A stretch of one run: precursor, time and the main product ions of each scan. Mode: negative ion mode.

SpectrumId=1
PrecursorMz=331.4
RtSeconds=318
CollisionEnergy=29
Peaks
331.2: 310
314.2: 241
313.2: 1000
//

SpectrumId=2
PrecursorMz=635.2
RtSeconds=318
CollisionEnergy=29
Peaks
593.0: 84
575.2: 31
551.1: 1000
533.1: 40
491.1: 32
467.3: 40
//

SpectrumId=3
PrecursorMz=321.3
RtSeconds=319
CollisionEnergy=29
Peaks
321.1: 31
303.1: 1000
277.2: 563
207.1: 47
//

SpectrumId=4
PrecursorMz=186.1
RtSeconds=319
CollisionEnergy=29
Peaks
168.0: 708
166.9: 1000
165.9: 628
155.9: 73
154.8: 135
149.0: 112
147.9: 506
147.0: 435
146.1: 151
140.9: 276
135.8: 99
134.8: 121
124.9: 589
123.8: 588
122.7: 248
121.9: 116
115.8: 99
115.0: 67
92.9: 298
91.8: 377
90.8: 170
89.8: 121
//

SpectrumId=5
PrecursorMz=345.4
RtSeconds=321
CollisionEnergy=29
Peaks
332.4: 77
331.3: 334
314.3: 237
313.3: 1000
//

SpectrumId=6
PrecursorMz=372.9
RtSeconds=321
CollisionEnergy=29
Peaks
359.5: 82
355.3: 87
354.1: 47
342.5: 52
341.4: 443
329.2: 39
311.2: 1000
//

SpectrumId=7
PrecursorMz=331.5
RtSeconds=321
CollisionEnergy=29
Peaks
331.3: 289
314.3: 217
313.3: 1000
//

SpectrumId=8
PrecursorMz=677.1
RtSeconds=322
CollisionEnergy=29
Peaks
635.0: 95
617.0: 40
593.1: 1000
592.4: 106
533.0: 79
509.1: 90
397.2: 80
//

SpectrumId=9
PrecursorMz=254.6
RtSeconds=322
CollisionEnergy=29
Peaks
254.3: 1000
240.2: 7
237.2: 21
235.2: 45
234.2: 213
233.4: 72
222.9: 15
//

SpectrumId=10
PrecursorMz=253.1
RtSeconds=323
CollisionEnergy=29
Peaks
234.5: 1000
233.5: 485
208.0: 42
//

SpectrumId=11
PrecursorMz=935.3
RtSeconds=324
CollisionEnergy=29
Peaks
675.3: 320
657.1: 1000
565.5: 36
415.1: 31
397.2: 306
379.0: 446
277.3: 241
//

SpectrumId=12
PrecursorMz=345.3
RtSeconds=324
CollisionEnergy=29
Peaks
332.4: 78
331.3: 333
314.3: 194
313.4: 1000
//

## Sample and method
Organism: Nicotiana tabacum
Sample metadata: method: LC-MS negative ion mode, Thermo LTQ; material: leaf; strain: White Burley
Study: M-CMV infected Nicotiana tabacum
